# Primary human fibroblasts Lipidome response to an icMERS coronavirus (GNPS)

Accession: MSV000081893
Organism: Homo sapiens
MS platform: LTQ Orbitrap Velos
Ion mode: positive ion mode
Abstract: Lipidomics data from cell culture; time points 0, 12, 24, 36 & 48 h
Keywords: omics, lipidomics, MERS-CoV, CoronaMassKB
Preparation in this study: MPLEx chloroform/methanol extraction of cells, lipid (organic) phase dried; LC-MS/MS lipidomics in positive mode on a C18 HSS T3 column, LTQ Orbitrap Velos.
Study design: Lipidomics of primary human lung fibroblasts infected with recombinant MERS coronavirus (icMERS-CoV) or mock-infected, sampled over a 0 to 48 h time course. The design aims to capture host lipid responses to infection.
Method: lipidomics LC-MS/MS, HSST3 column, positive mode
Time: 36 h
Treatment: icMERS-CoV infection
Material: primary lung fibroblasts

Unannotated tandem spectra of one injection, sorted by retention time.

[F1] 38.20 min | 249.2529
132.1190(100) | 118.1216(26) | 231.1510(11)

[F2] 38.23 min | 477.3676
459.4519(100) | 460.3352(38) | 417.4568(13) | 419.4343(12) | 421.4400(10) | 403.3320(9) | 209.2140(7) | 329.2913(6) | 469.0453(6) | 285.1922(6) | 441.4532(5) | 351.2061(5) | 151.1476(5) | 347.3677(5)

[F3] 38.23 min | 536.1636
299.0608(100) | 281.0503(55) | 149.0444(49) | 415.0352(45) | 344.9750(19) | 359.0273(17) | 167.0549(16) | 223.0627(10) | 221.0835(9) | 341.0167(7) | 239.0941(6) | 326.9640(4)

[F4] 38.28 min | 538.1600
301.0579(100) | 299.0606(82) | 417.0333(73) | 149.0444(70) | 283.0473(53) | 281.0502(47) | 300.0612(36) | 167.0549(26) | 346.9732(25) | 282.0504(20) | 361.0248(19) | 151.0409(15) | 416.0354(13) | 223.0641(11)

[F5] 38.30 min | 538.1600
521.2116(100) | 505.1381(42) | 520.5526(18) | 283.0369(9) | 281.0457(8) | 282.0437(5)

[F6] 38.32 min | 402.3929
115.0458(100) | 385.2667(86) | 384.2682(36) | 367.2496(23) | 283.3122(16) | 97.1121(12) | 99.1270(12) | 111.0982(11) | 191.1363(11) | 342.3278(8) | 275.3071(7) | 349.2600(7) | 193.1852(7) | 126.8741(7)

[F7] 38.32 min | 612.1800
357.0660(100) | 355.0684(61) | 356.0687(39) | 221.0833(27) | 285.0084(27) | 149.0443(24) | 287.0056(21) | 239.0937(18) | 299.0605(18) | 301.0578(16) | 402.9807(13) | 417.0328(12) | 223.0794(11) | 286.0088(11)

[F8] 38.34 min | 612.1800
357.0723(100) | 355.0583(49) | 356.0993(36) | 595.3390(12) | 579.2178(10) | 594.4476(9) | 281.0045(6) | 373.1509(5) | 283.0717(4) | 371.1848(4)

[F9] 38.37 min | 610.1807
355.0687(100) | 285.0088(27) | 221.0834(25) | 299.0608(22) | 239.0939(16) | 149.0443(16) | 281.0503(12) | 400.9834(11) | 415.0352(10) | 418.9940(7) | 344.9750(5) | 167.0550(5)

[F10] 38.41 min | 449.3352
431.3684(100) | 419.3856(13) | 433.1571(10) | 432.3634(8) | 413.4733(8) | 389.1909(8) | 392.3677(7) | 391.4018(7) | 403.3866(7) | 393.3275(6) | 417.4208(5)

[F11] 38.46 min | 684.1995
359.0271(100) | 355.0683(56) | 341.0164(47) | 429.0868(35) | 221.0832(33) | 225.0418(29) | 149.0442(28) | 239.0938(22) | 285.0085(20) | 299.0605(15) | 281.0503(10) | 167.0549(10) | 184.0724(9) | 400.9831(9)

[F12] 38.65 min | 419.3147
275.1454(100) | 127.0511(59) | 293.1537(45) | 85.0692(14) | 401.3320(12) | 289.1477(11) | 261.0522(9) | 148.9586(8) | 274.2502(7) | 141.0233(6) | 71.0890(5) | 113.0767(5)
